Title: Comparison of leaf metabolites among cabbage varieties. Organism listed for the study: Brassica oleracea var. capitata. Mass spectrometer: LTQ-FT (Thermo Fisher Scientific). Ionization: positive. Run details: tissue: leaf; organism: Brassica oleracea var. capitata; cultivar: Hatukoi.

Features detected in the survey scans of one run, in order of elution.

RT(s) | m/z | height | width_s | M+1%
3074 | 754.545 | 1.4e4 | 21 | -
3074 | 850.253 | 1.2e4 | 38 | -
3076 | 658.510 | 1.8e4 | 48 | 47
3076 | 1146.754 | 1.4e4 | 57 | 89
3076 | 1101.612 | 1.1e4 | 18 | -
3077 | 732.580 | 3.7e4 | 28 | -
3077 | 781.558 | 2.3e4 | 64 | -
3077 | 732.593 | 2.2e4 | 16 | 48
3077 | 378.018 | 1.8e4 | 11 | -
3077 | 1101.633 | 1.6e4 | 195 | -
3077 | 1118.765 | 1.3e4 | 59 | 80
3077 | 380.025 | 1.2e4 | 12 | -
3077 | 826.560 | 1.0e4 | 12 | -
3077 | 610.296 | 9.4e3 | 12 | -
3077 | 1441.031 | 8.7e3 | 12 | -
3077 | 810.940 | 8.7e3 | 41 | -
3077 | 555.175 | 8.3e3 | 21 | -
3079 | 1340.839 | 2.0e4 | 30 | -
3079 | 1176.195 | 1.6e4 | 16 | 94
3079 | 1134.747 | 1.2e4 | 26 | -
3081 | 617.514 | 1.5e4 | 41 | -
3081 | 237.187 | 8.6e3 | 23 | -
3083 | 382.029 | 3.7e4 | 31 | -
3083 | 1464.122 | 2.4e4 | 18 | 78
3083 | 1040.809 | 1.5e4 | 72 | -
3083 | 1016.810 | 1.4e4 | 78 | -
3083 | 1318.756 | 1.2e4 | 17 | -
3083 | 1443.052 | 1.0e4 | 19 | -
3084 | 1341.843 | 1.8e4 | 25 | -
3084 | 780.516 | 8.6e3 | 64 | -
3086 | 1176.697 | 1.7e4 | 35 | -
3088 | 378.018 | 2.1e4 | 29 | -
3088 | 614.484 | 1.6e4 | 40 | -
3088 | 796.595 | 1.5e4 | 43 | -
3088 | 1418.037 | 1.3e4 | 30 | -
3088 | 1118.793 | 7.7e3 | 12 | -
3090 | 1368.385 | 1.1e4 | 20 | -
3090 | 924.271 | 9.4e3 | 15 | -
3090 | 732.483 | 8.1e3 | 12 | -
3091 | 1125.762 | 9.3e3 | 52 | -
3091 | 382.039 | 7.6e3 | 16 | -
3093 | 311.995 | 1.5e4 | 36 | -
3093 | 1321.782 | 1.3e4 | 24 | -
3093 | 797.599 | 1.0e4 | 12 | -
3096 | 539.632 | 1.3e4 | 10 | -
3096 | 818.915 | 1.2e4 | 30 | -
3096 | 1101.611 | 1.2e4 | 10 | -
3098 | 1000.785 | 1.3e4 | 21 | -
3098 | 851.252 | 1.2e4 | 15 | -
3098 | 1123.796 | 1.1e4 | 24 | -
3098 | 1120.660 | 8.3e3 | 21 | -
3100 | 1014.793 | 3.5e4 | 97 | -
3100 | 570.458 | 1.9e4 | 57 | -
3100 | 609.270 | 1.7e4 | 15 | -
3101 | 309.997 | 3.3e4 | 22 | -
3101 | 810.437 | 1.1e4 | 31 | 92
3103 | 1102.637 | 1.1e4 | 77 | -
3103 | 235.187 | 7.7e3 | 8 | -
3105 | 377.032 | 1.6e4 | 299 | -
3105 | 1028.809 | 1.0e4 | 20 | -
3105 | 998.291 | 9.2e3 | 18 | -
3105 | 610.307 | 8.6e3 | 20 | -
3106 | 308.000 | 4.3e4 | 8 | 24
3106 | 540.947 | 3.5e4 | 35 | -
3106 | 359.754 | 1.4e4 | 25 | -
3106 | 574.491 | 1.2e4 | 13 | -
3106 | 925.273 | 1.2e4 | 8 | -
3108 | 999.559 | 2.1e4 | 26 | 73
3108 | 235.186 | 1.5e4 | 125 | -
3108 | 1041.813 | 1.3e4 | 31 | -
3108 | 1085.694 | 1.0e4 | 19 | -
3108 | 811.375 | 9.9e3 | 38 | -
3108 | 1037.780 | 8.9e3 | 49 | -
3108 | 843.629 | 8.2e3 | 45 | -
3109 | 537.149 | 1.0e4 | 19 | -
3111 | 308.000 | 4.7e4 | 14 | -
3111 | 844.680 | 1.9e4 | 41 | -
3111 | 842.653 | 1.5e4 | 18 | -
3111 | 379.029 | 1.3e4 | 53 | -
3111 | 1139.570 | 1.3e4 | 47 | -
3111 | 379.047 | 8.9e3 | 72 | -
3113 | 382.029 | 3.9e4 | 67 | -
3113 | 1321.780 | 1.2e4 | 32 | -
3113 | 359.749 | 1.2e4 | 34 | -
3113 | 625.458 | 1.1e4 | 29 | -
3113 | 864.655 | 1.1e4 | 26 | -
3113 | 768.313 | 9.9e3 | 23 | -
3114 | 309.998 | 3.5e4 | 13 | -
3114 | 871.522 | 1.6e4 | 49 | -
3114 | 842.624 | 1.4e4 | 32 | -
3116 | 1317.753 | 1.5e4 | 80 | -
3116 | 641.271 | 1.3e4 | 73 | -
3116 | 379.031 | 1.2e4 | 16 | -
3116 | 962.590 | 1.2e4 | 18 | -
3118 | 716.523 | 3.3e4 | 57 | -
3118 | 1295.769 | 2.1e4 | 148 | 78
3118 | 999.783 | 1.9e4 | 26 | -
3118 | 1315.739 | 1.8e4 | 41 | -
3118 | 850.252 | 1.6e4 | 50 | -
3118 | 311.995 | 1.4e4 | 50 | -
3118 | 643.588 | 1.3e4 | 55 | -
3118 | 1123.794 | 1.2e4 | 21 | -
3118 | 726.327 | 9.0e3 | 11 | -
3118 | 610.212 | 8.7e3 | 27 | -
3119 | 381.036 | 5.6e4 | 38 | -
3119 | 397.383 | 2.0e4 | 40 | -
3119 | 625.276 | 2.0e4 | 73 | -
3119 | 1104.707 | 1.1e4 | 29 | -
3119 | 852.249 | 1.1e4 | 11 | -
3119 | 1153.157 | 1.0e4 | 8 | -
3119 | 1123.504 | 9.0e3 | 29 | -
3121 | 378.018 | 2.3e4 | 15 | -
3121 | 961.587 | 2.1e4 | 16 | -
3121 | 526.432 | 1.8e4 | 27 | -
3121 | 958.638 | 1.3e4 | 21 | -
3121 | 1107.679 | 1.2e4 | 27 | -
3121 | 1310.052 | 1.2e4 | 21 | -
3121 | 430.371 | 9.6e3 | 8 | -
3121 | 666.603 | 8.2e3 | 8 | -
3121 | 1126.625 | 7.9e3 | 24 | -
3122 | 376.021 | 3.2e4 | 19 | -
3122 | 376.051 | 1.2e4 | 29 | -
3122 | 998.290 | 1.0e4 | 11 | 88
3122 | 266.233 | 8.3e3 | 10 | -
3124 | 1294.760 | 3.0e4 | 150 | -
3124 | 1311.057 | 1.7e4 | 18 | -
3124 | 777.553 | 1.6e4 | 42 | -
3124 | 1370.383 | 1.5e4 | 90 | -
3124 | 482.405 | 1.5e4 | 36 | -
3124 | 609.238 | 8.8e3 | 113 | -
3124 | 872.527 | 8.8e3 | 80 | -
3126 | 309.998 | 3.1e4 | 6 | -
3126 | 1125.613 | 2.3e4 | 62 | -
3126 | 377.046 | 1.7e4 | 24 | -
3126 | 1139.567 | 1.5e4 | 11 | -
3126 | 703.213 | 1.4e4 | 67 | -
3126 | 237.187 | 1.1e4 | 14 | -
3126 | 828.577 | 7.9e3 | 21 | -
3127 | 540.612 | 3.6e4 | 10 | -
3127 | 236.182 | 2.6e4 | 5 | -
3127 | 776.233 | 1.6e4 | 36 | -
3127 | 1088.520 | 1.3e4 | 21 | 92
3129 | 865.527 | 1.3e4 | 25 | 74
3129 | 359.752 | 1.2e4 | 11 | -
3129 | 539.635 | 1.1e4 | 14 | -
3129 | 1443.406 | 1.0e4 | 30 | 102
3130 | 612.208 | 1.4e4 | 33 | -
3130 | 717.527 | 1.3e4 | 25 | -
3130 | 732.481 | 1.0e4 | 25 | -
3130 | 1147.760 | 8.3e3 | 18 | -
3132 | 381.036 | 5.0e4 | 15 | -
3132 | 308.000 | 4.6e4 | 28 | -
3132 | 616.502 | 3.6e4 | 39 | -
3132 | 702.214 | 2.9e4 | 186 | -
3132 | 378.018 | 2.0e4 | 6 | -
3132 | 236.186 | 1.4e4 | 9 | -
3132 | 818.914 | 1.3e4 | 8 | -
3134 | 1139.694 | 1.4e4 | 21 | -
3134 | 556.173 | 9.1e3 | 25 | -
3134 | 1102.636 | 8.8e3 | 15 | -
3135 | 539.620 | 1.5e4 | 14 | -
3135 | 723.438 | 9.3e3 | 9 | -
3135 | 919.654 | 8.6e3 | 17 | -
3137 | 1124.721 | 5.2e4 | 50 | -
3137 | 815.508 | 1.6e4 | 27 | -
3137 | 352.321 | 1.3e4 | 9 | -
3138 | 397.383 | 2.2e4 | 24 | -
3138 | 1386.829 | 1.9e4 | 26 | -
3140 | 1123.534 | 2.5e4 | 157 | -
3140 | 742.539 | 1.4e4 | 77 | -
3141 | 1219.782 | 9.6e3 | 12 | -
3141 | 1104.704 | 8.5e3 | 8 | -
3141 | 1119.771 | 8.5e3 | 14 | -
3141 | 810.939 | 8.4e3 | 31 | -
3141 | 1123.826 | 8.1e3 | 15 | -
3141 | 795.543 | 7.7e3 | 12 | -
3143 | 1122.646 | 1.8e4 | 20 | -
3143 | 1065.638 | 1.3e4 | 12 | -
3143 | 1123.504 | 1.0e4 | 21 | -
3143 | 871.552 | 9.2e3 | 14 | -
3144 | 803.564 | 1.3e4 | 11 | -
3144 | 1124.798 | 1.3e4 | 14 | -
3146 | 799.534 | 3.3e4 | 24 | 51
3146 | 997.570 | 2.1e4 | 19 | -
3146 | 541.281 | 1.4e4 | 15 | -
3146 | 1215.562 | 1.4e4 | 32 | -
3146 | 223.499 | 1.1e4 | 26 | -
3146 | 808.594 | 1.1e4 | 10 | -
3147 | 1385.826 | 2.2e4 | 27 | -
3147 | 1114.729 | 1.1e4 | 33 | -
3149 | 610.300 | 1.8e4 | 27 | -
3149 | 1127.693 | 1.4e4 | 15 | -
3149 | 607.231 | 1.0e4 | 7 | -
3150 | 1124.757 | 3.2e4 | 237 | -
3152 | 1105.669 | 3.9e4 | 324 | -
3152 | 725.375 | 3.6e4 | 33 | -
3152 | 924.273 | 1.0e4 | 53 | -
3152 | 304.633 | 8.6e3 | 9 | -
3153 | 794.534 | 1.6e4 | 24 | -
3153 | 724.338 | 1.4e4 | 36 | -
3153 | 377.047 | 1.2e4 | 18 | -
3153 | 998.291 | 8.5e3 | 19 | -
3155 | 629.194 | 1.2e4 | 42 | -
3156 | 655.277 | 2.8e4 | 35 | 51
3156 | 376.021 | 2.2e4 | 15 | -
3156 | 607.240 | 2.1e4 | 19 | -
3156 | 606.284 | 1.9e4 | 12 | -
3156 | 378.018 | 1.4e4 | 18 | -
3156 | 629.274 | 1.4e4 | 9 | -
3156 | 235.186 | 1.3e4 | 114 | -
3156 | 1125.764 | 1.3e4 | 58 | -
3158 | 1123.753 | 4.2e4 | 273 | -
3158 | 1216.568 | 1.6e4 | 27 | -
3158 | 1139.734 | 1.2e4 | 24 | -
3158 | 818.915 | 1.0e4 | 21 | -
3158 | 842.621 | 9.2e3 | 10 | -
3158 | 609.319 | 9.0e3 | 38 | -
3159 | 841.467 | 1.0e4 | 18 | -
3161 | 482.405 | 1.1e4 | 14 | -
3162 | 309.998 | 3.0e4 | 18 | -
3162 | 1123.794 | 1.8e4 | 65 | -
3164 | 381.036 | 4.5e4 | 32 | -
3164 | 816.657 | 4.5e4 | 54 | -
3164 | 308.001 | 3.5e4 | 9 | -
3164 | 378.049 | 1.2e4 | 10 | -
3164 | 643.588 | 1.2e4 | 87 | -
3164 | 541.282 | 1.1e4 | 15 | -
3165 | 378.018 | 2.1e4 | 23 | -
3165 | 1124.537 | 1.9e4 | 45 | -
3165 | 235.165 | 1.1e4 | 11 | -
3167 | 1141.660 | 5.3e4 | 187 | 45
3167 | 648.353 | 1.4e4 | 11 | -
3167 | 818.414 | 1.4e4 | 98 | -
3167 | 1088.520 | 1.4e4 | 12 | -
3167 | 780.554 | 8.2e3 | 9 | -
3168 | 1124.611 | 6.1e4 | 288 | 36
3168 | 817.661 | 1.8e4 | 48 | -
3168 | 1139.582 | 1.7e4 | 29 | 87
3170 | 380.025 | 9.1e3 | 8 | -
3170 | 726.390 | 8.0e3 | 14 | -
3171 | 309.998 | 2.9e4 | 26 | -
3171 | 1121.643 | 2.0e4 | 74 | -
3171 | 742.539 | 1.7e4 | 53 | -
3171 | 728.367 | 1.5e4 | 81 | -
3171 | 1118.766 | 1.0e4 | 21 | -
3171 | 1015.795 | 7.9e3 | 8 | -
3173 | 725.495 | 1.3e4 | 24 | -
3174 | 540.947 | 2.4e4 | 37 | -
3176 | 382.029 | 3.5e4 | 33 | -
3176 | 1107.677 | 1.4e4 | 27 | -
3176 | 1370.384 | 1.3e4 | 12 | -
3176 | 641.271 | 1.1e4 | 23 | -
3176 | 555.175 | 9.4e3 | 18 | -
3176 | 727.334 | 8.4e3 | 70 | -
3176 | 1019.750 | 7.9e3 | 12 | -
3177 | 1140.700 | 1.0e4 | 50 | -
3177 | 730.527 | 9.6e3 | 9 | -
3180 | 381.035 | 4.1e4 | 22 | -
3180 | 717.527 | 1.1e4 | 36 | -
3182 | 1124.721 | 4.6e4 | 18 | -
3182 | 391.283 | 8.1e3 | 17 | -
3183 | 308.000 | 3.1e4 | 6 | -
3185 | 377.047 | 1.4e4 | 24 | -
3186 | 700.491 | 1.0e4 | 6 | -
3186 | 1140.621 | 9.7e3 | 17 | -
3186 | 1368.382 | 8.0e3 | 8 | -
3186 | 382.039 | 7.7e3 | 6 | -
3188 | 607.303 | 3.0e4 | 13 | -
3188 | 430.371 | 1.7e4 | 31 | -
3188 | 726.332 | 1.3e4 | 49 | -
3189 | 826.559 | 9.2e3 | 14 | -
3191 | 376.022 | 1.6e4 | 15 | -
3191 | 1114.728 | 1.0e4 | 31 | -
3191 | 1023.782 | 9.9e3 | 38 | -
3191 | 780.555 | 9.9e3 | 49 | -
3192 | 726.325 | 1.5e4 | 82 | -
3192 | 235.165 | 1.4e4 | 30 | -
3192 | 494.120 | 1.3e4 | 72 | -
3194 | 266.233 | 1.4e4 | 40 | -
3194 | 818.915 | 1.1e4 | 41 | -
3196 | 707.463 | 3.8e4 | 96 | -
3196 | 1369.386 | 1.3e4 | 58 | -
3196 | 712.500 | 1.1e4 | 29 | -
3196 | 359.749 | 9.0e3 | 11 | -
3197 | 493.117 | 4.4e4 | 100 | -
3197 | 730.539 | 1.6e4 | 53 | -
3197 | 378.018 | 1.0e4 | 8 | -
3199 | 1126.690 | 5.2e4 | 281 | -
3199 | 308.000 | 3.0e4 | 15 | -
3201 | 729.527 | 2.1e4 | 83 | -
3201 | 1320.775 | 1.5e4 | 72 | -
3201 | 810.437 | 1.2e4 | 102 | -
3202 | 1106.672 | 2.9e4 | 187 | -
3202 | 803.563 | 1.4e4 | 22 | -
3202 | 1315.739 | 1.2e4 | 39 | -
3204 | 352.259 | 1.3e4 | 33 | -
3204 | 723.437 | 1.3e4 | 66 | -
3204 | 731.463 | 1.0e4 | 13 | -
3206 | 377.032 | 1.6e4 | 20 | -
3206 | 1368.388 | 1.1e4 | 13 | -
3206 | 702.475 | 1.0e4 | 23 | -
3207 | 495.114 | 4.6e4 | 86 | 24
3207 | 309.997 | 2.9e4 | 17 | -
3207 | 612.208 | 1.4e4 | 52 | -
3207 | 886.557 | 1.4e4 | 12 | -
3207 | 311.994 | 1.1e4 | 24 | -
3207 | 924.271 | 9.4e3 | 108 | -
3209 | 308.000 | 3.3e4 | 19 | -
3209 | 376.022 | 1.6e4 | 12 | -
3211 | 382.029 | 3.1e4 | 20 | -
3211 | 235.165 | 1.4e4 | 20 | -
3211 | 824.544 | 1.0e4 | 100 | -
3211 | 1124.798 | 9.1e3 | 27 | -
3211 | 1101.611 | 8.6e3 | 24 | -
3211 | 810.940 | 8.3e3 | 17 | -
3212 | 359.750 | 1.0e4 | 41 | -
3214 | 1370.380 | 1.2e4 | 24 | -
3214 | 377.048 | 8.5e3 | 14 | -
3216 | 381.035 | 3.8e4 | 15 | -
3216 | 309.997 | 2.6e4 | 7 | -
3216 | 811.375 | 7.6e3 | 130 | -
3218 | 617.420 | 1.6e4 | 14 | -
3218 | 733.478 | 1.5e4 | 62 | -
3218 | 1118.656 | 1.4e4 | 15 | -
3218 | 1088.520 | 1.2e4 | 33 | -
3218 | 599.385 | 1.0e4 | 15 | -
3218 | 826.559 | 9.6e3 | 39 | -
3218 | 998.288 | 9.4e3 | 43 | -
3219 | 726.377 | 1.1e4 | 17 | -
3221 | 235.166 | 1.7e4 | 14 | -
3221 | 376.021 | 1.5e4 | 7 | -
3221 | 378.018 | 1.4e4 | 15 | -
3221 | 352.259 | 1.1e4 | 15 | -
3221 | 683.464 | 8.9e3 | 15 | -
3223 | 615.404 | 9.9e3 | 10 | -
3224 | 1089.520 | 1.2e4 | 26 | -
3224 | 1371.381 | 9.6e3 | 44 | -
3224 | 804.576 | 9.2e3 | 55 | -
3224 | 1134.747 | 8.0e3 | 19 | -
3226 | 610.211 | 9.1e3 | 41 | -
3226 | 223.509 | 8.3e3 | 28 | -
3228 | 885.553 | 1.7e4 | 98 | -
3228 | 1153.656 | 1.5e4 | 34 | -
3228 | 628.499 | 1.5e4 | 28 | -
3228 | 1152.653 | 1.2e4 | 21 | -
3228 | 377.047 | 1.1e4 | 19 | -
3228 | 1154.163 | 8.5e3 | 21 | -
3228 | 378.049 | 7.7e3 | 45 | -
3230 | 382.029 | 2.9e4 | 36 | -
3230 | 1062.507 | 1.4e4 | 22 | -
3230 | 539.625 | 1.3e4 | 21 | -
3230 | 215.849 | 1.1e4 | 14 | -
3230 | 688.500 | 8.5e3 | 14 | -
3231 | 311.995 | 1.2e4 | 17 | -
3231 | 1139.732 | 7.9e3 | 27 | -
3233 | 1124.721 | 4.4e4 | 27 | -
3235 | 541.281 | 1.4e4 | 12 | -
3235 | 1296.774 | 1.0e4 | 71 | -
3237 | 378.018 | 1.2e4 | 21 | -
3238 | 309.997 | 2.5e4 | 14 | -
3238 | 584.473 | 1.3e4 | 34 | -
3238 | 1107.677 | 1.1e4 | 70 | -
3240 | 376.052 | 8.7e3 | 67 | -
3242 | 851.252 | 1.3e4 | 52 | 54
3243 | 1139.618 | 1.1e4 | 14 | -
3243 | 717.526 | 7.9e3 | 12 | -
3243 | 269.809 | 7.7e3 | 19 | -
3245 | 352.259 | 1.1e4 | 45 | -
3245 | 1061.516 | 1.1e4 | 33 | -
3245 | 359.743 | 9.3e3 | 19 | -
3245 | 1101.611 | 8.8e3 | 26 | 79
3248 | 380.040 | 1.6e4 | 8 | -
3248 | 541.281 | 1.2e4 | 10 | -
3250 | 766.532 | 1.5e4 | 21 | -
3250 | 1443.404 | 1.0e4 | 15 | -
3250 | 573.488 | 8.8e3 | 71 | -
3252 | 587.467 | 3.8e4 | 22 | 44
3252 | 495.114 | 3.0e4 | 49 | -
3252 | 771.503 | 2.3e4 | 27 | 50
3252 | 1219.779 | 1.6e4 | 36 | -
3252 | 1357.796 | 1.5e4 | 14 | 78
3252 | 266.232 | 1.1e4 | 19 | -
3252 | 1146.325 | 9.7e3 | 17 | -
3254 | 381.035 | 3.9e4 | 26 | 17
3254 | 609.293 | 1.9e4 | 25 | -
3254 | 866.599 | 1.1e4 | 10 | -
3254 | 712.500 | 1.1e4 | 36 | -
3254 | 852.250 | 8.0e3 | 14 | -
3255 | 1185.172 | 1.5e4 | 14 | -
3255 | 766.509 | 1.5e4 | 31 | -
3255 | 828.576 | 1.5e4 | 55 | -
3255 | 1368.386 | 8.3e3 | 12 | -
3255 | 610.211 | 7.5e3 | 55 | -
3257 | 749.520 | 1.1e4 | 22 | -
3257 | 787.477 | 1.0e4 | 22 | -
3257 | 742.539 | 9.9e3 | 17 | -
3259 | 282.279 | 4.4e4 | 7 | -
3259 | 1062.510 | 1.1e4 | 19 | -
3259 | 716.568 | 1.0e4 | 22 | -
3259 | 359.751 | 9.8e3 | 17 | -
